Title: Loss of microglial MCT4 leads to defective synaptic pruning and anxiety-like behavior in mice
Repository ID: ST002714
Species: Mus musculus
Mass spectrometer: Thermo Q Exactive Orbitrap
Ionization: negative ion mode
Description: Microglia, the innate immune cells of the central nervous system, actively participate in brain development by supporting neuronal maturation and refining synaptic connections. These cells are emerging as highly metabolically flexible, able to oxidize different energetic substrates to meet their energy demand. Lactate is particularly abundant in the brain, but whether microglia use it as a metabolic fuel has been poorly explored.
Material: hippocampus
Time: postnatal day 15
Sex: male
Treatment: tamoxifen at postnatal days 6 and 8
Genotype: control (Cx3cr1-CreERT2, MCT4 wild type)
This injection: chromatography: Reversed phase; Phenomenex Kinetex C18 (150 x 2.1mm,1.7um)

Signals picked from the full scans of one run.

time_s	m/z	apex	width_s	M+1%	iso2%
47	291.007	3.3e5	3	7	-
47	388.984	3.1e5	3	9	6
47	292.965	1.8e5	4	8	-
47	390.942	1.7e5	4	-	-
47	196.982	1.5e5	5	-	-
47	376.963	1.5e5	4	10	16
47	374.968	1.4e5	3	-	-
47	278.986	1.4e5	5	-	-
47	194.988	1.4e5	4	-	-
47	276.991	1.3e5	4	-	-
47	227.101	1.2e5	4	-	-
47	360.989	1.2e5	3	-	-
47	362.948	1.1e5	5	-	-
47	387.026	1.1e5	3	-	-
47	320.997	7.6e5	3	9	6
47	306.981	5.1e5	4	7	6
47	418.974	4.4e5	3	11	13
47	404.958	3.3e5	3	10	15
47	403.000	3.2e5	3	11	9
47	500.977	1.6e5	3	13	18
47	486.961	1.5e5	3	14	15
48	516.950	1.8e5	3	14	25
48	502.935	1.7e5	3	15	20
48	532.924	1.1e5	3	12	34
49	156.990	7.5e6	4	4	7
49	336.971	6.8e5	3	9	14
49	238.993	6.7e5	4	6	8
49	322.955	4.5e5	3	9	13
49	434.947	3.6e5	3	10	22
49	224.978	3.5e5	4	-	-
49	352.945	3.4e5	3	10	21
49	420.932	2.8e5	3	9	23
49	254.967	2.5e5	3	8	13
49	406.916	1.4e5	3	10	33
49	450.922	1.2e5	3	-	-
49	518.909	1.1e5	3	16	26
49	436.906	1.1e5	3	-	-
49	142.974	2.6e6	5	3	8
49	338.929	2.1e5	3	8	19
49	308.939	1.5e5	4	-	-
49	240.952	1.2e5	4	-	-
49	294.960	1.1e5	5	-	-
49	158.969	1.7e5	6	-	-
49	173.103	1.5e5	7	7	-
50	128.958	1.1e6	4	2	7
50	135.030	8.7e5	3	5	-
50	114.979	2.9e5	7	-	-
50	180.066	1.4e5	4	8	-
50	144.953	1.7e5	3	-	-
50	243.062	1.3e5	5	10	-
51	130.086	8.3e5	5	5	-
51	100.963	2.7e5	6	-	-
51	84.989	2.3e5	7	-	-
51	250.897	1.1e5	3	-	-
51	116.958	1.2e5	7	-	-
56	94.979	6.9e5	7	-	-
56	160.976	2.6e5	6	-	-
58	267.073	1.4e6	3	11	1
59	146.960	2.0e5	7	-	-
60	116.927	7.8e5	11	-	-
60	132.980	1.1e5	12	-	-
62	94.979	7.6e5	6	-	-
62	116.927	8.2e5	3	-	-
62	83.023	6.1e5	6	-	-
62	146.960	2.2e5	3	-	-
63	109.039	1.3e5	55	-	-
63	194.905	1.2e5	35	-	-
63	134.893	1.1e5	31	-	-
63	83.024	5.5e5	2	-	-
63	164.070	3.1e5	7	-	-
66	116.927	8.5e5	16	-	-
69	201.025	5.6e5	31	10	15
69	187.009	5.0e5	36	-	-
69	172.993	3.1e5	39	-	-
69	144.998	1.4e5	31	12	11
69	222.976	1.1e5	31	-	-
71	159.014	1.4e5	27	11	10
72	164.070	4.3e5	7	10	-
74	83.023	6.2e5	7	-	-
76	94.979	7.6e5	10	-	-
76	83.023	6.3e5	5	3	-
76	155.000	1.9e5	47	-	-
76	68.013	1.8e5	53	-	-
76	115.050	1.1e5	46	-	-
77	160.976	3.6e5	21	-	-
77	146.960	2.8e5	16	-	-
80	116.927	7.8e5	11	-	-
80	146.960	2.9e5	7	-	-
86	174.991	2.6e5	46	-	-
87	94.979	7.0e5	7	-	-
87	160.976	3.9e5	24	-	-
87	146.960	3.3e5	8	-	-
87	118.965	1.7e5	45	-	-
87	132.980	1.4e5	34	-	-
87	90.970	1.3e5	40	-	-
96	94.979	5.2e5	8	-	-
99	146.960	3.8e5	11	-	-
101	134.046	2.3e5	2	-	-
101	158.977	1.2e5	41	11	-
102	213.963	1.8e6	2	-	-
102	203.082	1.4e6	2	12	-
102	106.040	2.5e5	4	5	-
102	115.075	8.6e5	2	6	-
102	207.011	2.1e5	2	-	-
103	168.988	5.6e5	2	-	-
103	212.978	2.9e5	2	-	-
103	221.081	1.7e5	2	-	-
103	149.060	2.3e5	2	-	-
103	171.102	1.9e5	2	9	-
105	248.080	1.2e6	2	27	-
106	112.984	5.2e5	9	2	-
106	127.000	4.9e5	9	-	-
106	269.139	1.2e5	2	-	-
106	116.927	1.3e6	8	-	-
106	117.927	1.8e5	15	-	-
106	245.150	1.7e5	1	-	-
106	259.166	1.1e5	1	-	-
106	302.073	1.1e5	6	10	-
107	426.967	6.5e5	1	-	-
107	239.077	1.2e7	6	12	7
107	285.083	4.5e6	6	10	6
107	299.098	3.8e6	6	10	6
107	299.044	9.6e5	4	-	-
107	161.099	5.4e5	4	7	-
107	221.067	5.3e5	5	-	-
107	275.054	4.8e5	6	4	37
107	83.023	2.4e5	7	-	-
107	443.141	1.8e5	6	31	-
107	300.043	1.3e5	4	15	-
108	242.176	2.5e5	2	12	-
109	121.028	4.7e5	3	7	-
109	217.002	1.9e6	4	6	1
109	202.987	1.7e6	5	5	1
109	188.971	1.3e6	6	4	1
109	174.955	9.4e5	4	-	-
109	177.967	5.4e5	5	4	-
109	129.091	2.7e5	2	7	-
109	342.000	1.8e5	5	-	-
109	355.018	1.1e5	4	-	-
110	234.975	1.3e6	5	6	38
110	235.973	1.2e6	5	5	1
110	221.957	4.7e5	5	5	-
110	220.960	3.5e5	5	6	36
110	163.951	1.7e5	5	-	-
110	207.942	1.7e5	5	5	-
110	341.002	1.5e5	5	-	-
110	160.938	1.4e5	5	-	-
110	356.016	1.2e5	3	-	-
110	338.060	1.1e5	5	13	-
110	176.949	1.1e5	5	-	-
110	206.944	1.4e5	5	-	-
110	222.120	1.3e5	10	-	-
111	297.153	2.3e6	2	17	4
111	619.288	1.5e5	2	28	-
111	265.148	1.9e6	2	12	4
111	568.267	1.5e5	2	34	-
112	144.044	2.1e5	2	-	-
112	207.105	1.5e6	8	7	3
113	221.121	7.6e6	8	8	3
113	311.168	6.6e6	2	19	4
113	237.098	2.2e5	9	-	-
113	283.104	1.4e5	7	8	-
113	123.901	1.2e5	7	-	-
113	279.163	1.1e5	2	-	-
113	309.174	4.0e5	2	-	-
114	325.184	5.4e6	2	20	4
114	293.177	1.6e6	1	12	-
114	353.199	1.4e5	2	-	-
115	150.001	1.4e5	2	-	-
116	339.199	2.2e6	2	21	4
116	708.347	1.9e5	3	93	-
116	599.320	1.3e5	2	-	-
117	916.470	4.0e5	2	99	-
117	143.106	3.4e5	4	9	-
117	365.164	2.4e5	14	20	7
117	158.060	1.7e5	2	10	-
118	351.202	4.1e5	17	18	-
119	323.222	1.9e5	5	21	-
121	239.059	2.7e5	2	-	-
122	865.502	1.1e5	2	-	-
124	157.122	2.8e5	2	9	-
124	106.040	5.2e5	4	-	-
127	453.270	1.7e5	27	-	-
128	106.039	1.7e6	5	-	-
128	171.138	2.4e5	2	13	-
128	124.014	1.2e5	10	-	-
130	83.023	3.1e5	17	3	-
130	90.008	2.1e5	8	-	-
130	92.024	1.8e5	10	3	-
130	120.019	1.2e5	10	-	-
130	93.008	1.2e5	7	-	-
130	108.019	1.2e5	7	-	-
130	99.018	1.1e5	6	-	-
132	122.034	1.3e5	10	6	-
132	147.030	1.2e5	10	-	-
134	106.039	1.9e6	6	5	-
134	107.035	1.8e5	15	-	-
134	133.051	1.2e5	13	8	-
134	131.035	2.3e5	10	6	7
134	130.040	1.6e5	10	6	8
134	145.051	1.5e5	13	9	-
134	132.055	1.4e5	16	7	7
134	120.055	1.4e5	13	6	-
134	141.019	1.1e5	9	-	-
135	116.927	5.7e5	12	-	-
136	467.286	3.4e5	39	29	7
136	883.533	1.9e5	3	51	17
136	857.518	1.5e5	3	51	15
137	205.159	1.7e6	1	15	-
138	116.927	7.2e5	3	-	-
139	199.169	6.2e5	2	12	-
141	389.309	6.9e6	70	28	3
141	365.218	5.5e5	21	20	1
141	443.241	3.7e5	3	26	35
141	305.197	3.3e5	16	14	2
143	106.039	1.1e6	3	-	-
143	90.008	1.7e5	2	-	-
145	375.293	1.5e6	73	24	3
145	106.039	1.2e6	4	-	-
148	327.232	2.8e6	2	25	3
150	885.549	7.6e5	4	52	15
154	303.232	1.1e7	2	22	2
154	227.201	1.8e6	2	14	1
154	633.528	4.6e5	2	42	11
154	339.209	1.9e5	2	23	33
154	557.496	1.1e5	2	36	-
154	106.040	8.7e5	3	-	-
155	116.927	1.0e6	20	-	-
155	117.927	1.4e5	19	-	-
155	329.248	1.2e5	2	-	-
156	106.039	1.2e6	3	-	-
156	90.008	1.4e5	3	-	-
156	253.217	8.5e5	4	18	-
159	106.039	1.1e6	5	-	-
160	279.233	1.5e6	2	21	2
160	116.927	1.3e6	3	-	-
160	329.248	3.2e5	2	23	-
164	305.248	4.7e5	2	21	3
164	241.217	2.9e5	3	17	-
165	106.039	9.9e5	5	-	-
167	134.893	6.9e5	4	-	-
167	136.890	2.1e5	4	-	-
170	305.248	1.2e5	2	22	-
170	331.264	6.2e5	2	23	-
175	106.039	2.2e6	5	-	-
175	92.024	2.2e5	2	-	-
176	585.527	9.2e5	2	41	10
176	417.340	1.1e5	4	27	-
177	255.232	1.8e7	2	18	1
177	351.220	2.7e5	2	19	-
177	511.472	2.0e5	2	35	-
177	301.238	1.3e5	2	14	5
178	116.927	1.6e6	9	-	-
179	281.248	7.3e6	2	20	2
180	611.543	5.1e5	2	43	10
180	134.893	3.3e5	6	-	-
180	117.927	2.3e5	9	-	-
180	377.236	1.5e5	2	18	-
183	106.039	2.0e6	3	-	-
183	307.264	1.8e5	3	21	-
186	106.039	2.7e6	4	-	-
187	116.927	1.6e6	5	-	-
191	106.039	4.7e6	4	-	-
191	116.927	2.1e6	9	-	-
191	109.039	1.6e5	26	-	-
191	417.322	1.2e5	2	28	-
191	269.248	1.5e5	2	18	-
192	90.008	4.7e5	5	-	-
192	92.024	4.4e5	5	5	-
192	108.019	2.5e5	5	3	-
192	93.008	2.4e5	5	-	-
192	99.018	1.7e5	5	-	-
192	65.013	1.5e5	5	-	-
192	117.019	1.4e5	9	-	-
192	104.024	1.3e5	5	-	-
193	83.023	8.4e5	18	-	-
193	91.029	2.1e5	35	-	-
194	141.019	1.2e5	9	-	-
197	117.927	2.9e5	15	-	-
197	365.264	9.6e5	48	23	35
198	141.019	1.5e5	6	-	-
200	106.039	6.8e6	3	5	-
200	116.927	2.3e6	7	-	-
200	107.035	7.2e5	33	3	-
200	145.051	4.2e5	16	7	-
200	133.051	3.4e5	16	5	4
200	509.361	3.1e5	36	-	-
200	132.055	2.8e5	33	6	7
200	120.055	2.7e5	16	6	5
200	134.893	2.7e5	2	-	-
200	121.050	2.3e5	16	6	-
200	147.066	1.4e5	16	9	-
200	186.077	1.3e5	16	7	-
200	172.062	1.3e5	16	-	-
200	124.050	1.3e5	34	-	-
200	265.148	1.2e5	40	13	-
200	511.357	1.2e5	36	34	-
200	171.066	1.2e5	16	11	-
200	311.168	1.1e5	25	19	-
202	106.039	4.0e6	2	-	-
205	116.927	1.5e6	2	-	-
205	510.364	1.1e5	37	-	-
209	613.559	2.6e5	4	45	12
210	283.264	6.1e6	3	20	2
210	379.252	1.3e5	3	18	-
211	106.039	4.7e6	5	-	-
212	116.927	2.2e6	7	-	-
212	309.279	1.3e5	3	20	-
219	106.039	5.0e6	6	-	-
221	141.019	1.8e5	2	6	-
222	131.035	5.2e5	17	6	6
222	90.008	4.1e5	2	3	-
222	130.040	2.9e5	17	-	-
222	120.019	2.5e5	2	-	-
222	147.030	2.4e5	3	6	-
222	122.034	2.3e5	5	5	-
222	118.040	1.9e5	35	-	-
222	93.008	1.8e5	2	4	-
222	157.051	1.8e5	17	9	-
222	116.024	1.7e5	2	6	-
222	124.014	1.6e5	5	-	-
222	134.035	1.5e5	5	6	-
222	117.019	1.5e5	2	-	-
222	159.030	1.2e5	2	-	-
222	118.003	1.1e5	2	-	-
224	533.406	5.4e5	3	37	7
224	155.000	3.3e5	2	-	-
224	365.218	2.1e5	3	19	6
224	305.197	1.7e5	3	16	6
224	701.593	1.4e5	3	56	18
224	137.939	1.1e5	2	-	-
224	116.927	8.8e6	11	0	1
224	117.927	1.3e6	4	8	1
224	375.293	1.0e6	3	25	3
224	790.537	4.9e5	2	48	16
224	135.944	2.8e5	2	-	-
224	283.264	2.2e5	2	19	-
224	255.233	2.1e5	3	16	-
224	281.248	1.5e5	2	20	-
224	748.528	1.4e5	2	46	15
224	159.065	1.3e5	4	8	-
224	215.092	1.2e5	4	11	-
224	722.512	1.0e5	2	44	-
224	128.034	6.6e5	2	-	-
224	221.121	4.8e5	24	10	-
224	88.002	4.4e5	2	-	-
224	114.933	3.9e5	4	-	-
224	121.028	3.5e5	4	-	-
224	124.006	1.5e5	2	-	-
225	519.390	2.3e5	3	32	7
225	351.202	1.5e5	3	-	-
225	135.030	1.4e5	2	-	-
225	134.046	1.5e5	3	-	-
225	275.054	1.4e5	12	-	-
226	158.938	4.7e6	2	-	-
226	234.975	2.9e6	2	4	37
226	217.002	2.8e6	2	6	-
226	235.973	1.4e6	2	-	-
226	127.000	7.9e5	2	-	-
226	202.986	7.4e5	2	-	-
226	159.938	5.5e5	2	-	-
226	115.919	5.0e5	2	8	-
226	165.836	3.9e5	2	-	-
226	163.839	3.7e5	2	-	-
226	201.025	3.6e5	2	-	-
226	125.898	2.8e5	1	-	-
226	156.943	2.4e5	2	-	-
226	220.959	2.1e5	2	-	-
226	100.932	1.9e5	2	-	-
226	187.097	1.9e5	2	-	-
226	156.990	1.9e5	2	-	-
226	177.967	1.8e5	2	-	-
226	221.957	1.6e5	2	-	-
226	238.968	1.4e5	2	-	-
226	173.081	1.3e5	2	-	-
226	144.922	1.3e5	2	-	-
226	112.984	1.3e5	2	-	-
226	142.019	1.3e5	2	-	-
226	210.930	1.2e5	2	-	-
226	129.054	1.1e5	4	-	-
226	118.923	3.3e6	1	-	-
226	123.901	1.8e6	2	-	-
226	89.023	5.1e5	3	3	-
226	119.923	4.2e5	1	-	-
226	165.018	3.0e5	2	7	-
226	127.896	2.5e5	2	-	-
226	174.953	1.8e5	3	-	-
226	160.910	1.6e5	3	-	-
226	145.049	1.5e5	2	-	-
226	243.160	1.4e5	1	-	-
226	201.112	1.3e5	2	-	-
226	129.018	1.1e5	4	-	-
227	122.968	7.4e6	1	-	-
227	200.892	2.3e6	2	-	-
227	360.838	4.4e5	1	24	22
227	123.968	3.5e5	1	-	-
227	124.965	2.3e5	1	-	-
227	117.018	2.2e5	2	-	-
227	280.866	2.1e5	1	-	-
227	205.866	1.1e5	1	-	-
